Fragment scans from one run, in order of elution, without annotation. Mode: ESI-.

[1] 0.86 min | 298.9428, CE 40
strong (>30%): 298.9431 215.8984
medium (5-30%): 252.8985 79.9568

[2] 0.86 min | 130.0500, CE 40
strong (>30%): 128.3308 104.4519 100.9474 86.9270 74.6502 68.9518 68.7029 66.1093 51.4682

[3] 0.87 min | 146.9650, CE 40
strong (>30%): 119.0101 70.9046 61.8338 59.8864

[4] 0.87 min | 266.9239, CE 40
strong (>30%): 216.1800
medium (5-30%): 220.8483 198.9383 146.1126 126.9517 98.9560 84.9645

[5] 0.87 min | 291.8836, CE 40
strong (>30%): 247.8586 216.2024 216.1836 216.1499 171.0623

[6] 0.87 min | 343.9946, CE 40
strong (>30%): 300.9740 215.2760 124.1616 115.8374 65.0254

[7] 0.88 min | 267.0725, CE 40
strong (>30%): 220.8502 198.9380 147.0162 98.9566

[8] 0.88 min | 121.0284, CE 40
strong (>30%): 121.0285
weak (<5%): 115.4836 51.8237

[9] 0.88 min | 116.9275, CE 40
strong (>30%): 116.9277
medium (5-30%): 99.9253 82.3652 62.4069

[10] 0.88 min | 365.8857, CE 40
strong (>30%): 338.0302 300.9940 215.0196 214.9709 146.9626

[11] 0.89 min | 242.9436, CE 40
strong (>30%): 174.9554 146.9603
medium (5-30%): 215.8263 118.9652
weak (<5%): 56.9477

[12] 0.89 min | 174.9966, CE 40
strong (>30%): 146.9602 118.9651

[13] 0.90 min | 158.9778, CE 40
strong (>30%): 130.9826 102.9876
medium (5-30%): 158.9774 114.9876 86.9926
weak (<5%): 70.9984

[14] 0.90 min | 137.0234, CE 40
strong (>30%): 119.9200 89.0427 79.1118

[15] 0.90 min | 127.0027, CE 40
strong (>30%): 118.6355 99.4762 77.8197 62.6545 62.3577

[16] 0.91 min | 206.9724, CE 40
strong (>30%): 206.9723 162.9821 118.9920
medium (5-30%): 161.0447 75.0021
weak (<5%): 192.0435 177.0200 162.9595 73.0289 59.0129

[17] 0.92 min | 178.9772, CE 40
strong (>30%): 178.9792 134.9870 90.9970
medium (5-30%): 150.9532
weak (<5%): 122.9595 108.0218 87.0085

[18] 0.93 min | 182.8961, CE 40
strong (>30%): 168.0059 138.9634 138.9059 124.0158 94.9158
medium (5-30%): 158.8010 154.9608 154.9478 139.0403 139.0040 116.9954 111.0087 82.0787

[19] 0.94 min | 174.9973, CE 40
strong (>30%): 146.9602 118.9651
weak (<5%): 160.9762

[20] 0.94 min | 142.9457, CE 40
strong (>30%): 106.8633 67.9105 62.3508

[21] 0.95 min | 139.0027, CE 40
strong (>30%): 105.2505 75.6324 69.1308 62.4380 53.4326

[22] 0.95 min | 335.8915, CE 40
strong (>30%): 300.9998 261.8936 243.8846 77.9622

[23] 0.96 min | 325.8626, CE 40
strong (>30%): 279.8598 219.1737
medium (5-30%): 300.9950 111.0696

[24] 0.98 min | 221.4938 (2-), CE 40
strong (>30%): 217.0081 192.9281 174.9208 103.9202
medium (5-30%): 300.9899 217.0343 206.0242 204.8865 203.8329 202.9146 202.8881 198.9253 192.4131 191.0000 186.8763 184.8765 176.9344 174.9055 117.2237 115.9204 101.4949 92.9955 87.9244 84.6482 77.8936 62.3832 60.7766 54.3650

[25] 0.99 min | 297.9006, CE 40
strong (>30%): 216.1188 216.0850 216.0367 213.8448 177.2177 159.0095

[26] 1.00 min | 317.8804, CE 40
strong (>30%): 301.0018 221.8449 218.2017 218.1763
medium (5-30%): 311.3768 161.8951 158.8311 133.0419

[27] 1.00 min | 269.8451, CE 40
strong (>30%): 223.8414 216.5107
medium (5-30%): 250.6568 216.5361 140.4178 135.8440 92.8513 81.7579 62.3856 57.1696

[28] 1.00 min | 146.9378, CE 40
strong (>30%): 98.7650 90.9478 62.3947 62.3914 50.5022

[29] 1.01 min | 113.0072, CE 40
strong (>30%): 104.0162 100.6305 68.9951 63.5397 62.3988

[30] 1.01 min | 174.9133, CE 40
strong (>30%): 146.9603 118.9652

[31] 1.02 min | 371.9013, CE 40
strong (>30%): 300.9961 214.9188
medium (5-30%): 219.0510 81.0846

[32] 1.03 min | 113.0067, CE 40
strong (>30%): 72.6376 70.6379 68.9948 57.0277 52.4250

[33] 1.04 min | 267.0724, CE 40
strong (>30%): 216.7106
medium (5-30%): 220.8484 198.9375 186.3266 156.7979 95.6020 85.1843 77.5959 66.5175 63.1936 62.3835

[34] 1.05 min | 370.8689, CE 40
strong (>30%): 370.8744 300.9688 219.1727 219.1464

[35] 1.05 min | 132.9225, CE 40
strong (>30%): 101.2920 94.3583 85.3527 66.9878 57.0100 51.1146

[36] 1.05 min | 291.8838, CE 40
strong (>30%): 221.5300 221.5071 216.1769 191.0157 84.8172 79.4767
medium (5-30%): 62.3441 54.9377 51.1064

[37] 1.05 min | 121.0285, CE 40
strong (>30%): 121.0284
medium (5-30%): 62.3435
weak (<5%): 110.6411 73.2236 57.3742

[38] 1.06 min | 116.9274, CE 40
strong (>30%): 116.9275
medium (5-30%): 113.8421 99.9256 50.9295

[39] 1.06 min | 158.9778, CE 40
strong (>30%): 130.9827 102.9876
medium (5-30%): 158.9773 114.9878 86.9927
weak (<5%): 70.9978

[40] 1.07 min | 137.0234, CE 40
strong (>30%): 73.2515 62.3940

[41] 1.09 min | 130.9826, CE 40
strong (>30%): 105.3515 102.9884 102.3582 102.3336 99.6642 59.8168

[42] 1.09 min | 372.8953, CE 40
strong (>30%): 300.9967 214.1866
medium (5-30%): 214.2121 203.1057 158.9797 130.9836

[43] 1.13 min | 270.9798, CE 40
strong (>30%): 270.9800 156.9985 129.0034
medium (5-30%): 242.9847 226.9897 226.8948 224.8752 214.9932 214.8771 214.8518 203.0067 188.9755 158.9786 156.9633 156.8951 130.9831 114.9887
weak (<5%): 242.8922 216.9699 214.8953 162.0925 102.9878 69.9387

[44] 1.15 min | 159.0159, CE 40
strong (>30%): 130.9826 114.9876
medium (5-30%): 102.9876 86.9926 70.9977

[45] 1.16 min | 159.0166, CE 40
strong (>30%): 130.9827 114.9877
medium (5-30%): 102.9876 86.9927 70.9977

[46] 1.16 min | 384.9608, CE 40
strong (>30%): 270.9792 156.9984 129.0031
medium (5-30%): 381.7057 306.9539 300.9911 270.9479 242.9882 226.9914 214.9927 156.9638

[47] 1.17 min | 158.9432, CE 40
strong (>30%): 130.9826 114.9876
medium (5-30%): 102.9876 86.9926 70.9977

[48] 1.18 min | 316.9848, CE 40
strong (>30%): 270.9803 158.9778 156.9980 130.9838 129.0042
medium (5-30%): 300.9870 288.9053 248.9566 242.9874 226.9918 215.7583 160.9769 156.9086 104.1394 61.0610

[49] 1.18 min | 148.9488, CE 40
strong (>30%): 76.4957 62.3764 59.1088 53.8255 51.8284

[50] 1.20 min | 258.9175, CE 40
strong (>30%): 231.0835 174.9554 157.9938 146.9603 145.0974
medium (5-30%): 229.0714 214.9184 214.0568 211.0595 203.0888 183.0638 146.9396 139.9834 129.9998 118.9652 111.9890
weak (<5%): 227.0532 212.0434 209.0436 185.0318 167.0209 160.9768 143.0827 102.9882 102.9480 78.9585

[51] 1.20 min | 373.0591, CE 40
strong (>30%): 288.9357 213.9730 174.9556 158.9778 130.9825
medium (5-30%): 301.0156 300.9736 259.0784 231.0828 213.9467 157.9954 146.9606 120.9286 114.9877 102.9886 86.9933
weak (<5%): 145.0980 128.9601 118.9303 70.9983

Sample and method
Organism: Triticum aestivum
Acquired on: Thermo Q Exactive HF-X Orbitrap
Preparation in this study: Grains (100 mg) ground in liquid nitrogen, extracted with 80% methanol, diluted to 53% methanol. Hypersil Gold C18 column, 12-min gradient, Q Exactive HF-X, positive and negative polarity.
Sample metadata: method: negative polarity, C18; extract: 80% methanol; material: grain; strain: Zhengmai 7698; chromatography: Reversed phase; Thermo Hypersil GOLD C18 (100 x 2.1mm, 1.9um)
Study: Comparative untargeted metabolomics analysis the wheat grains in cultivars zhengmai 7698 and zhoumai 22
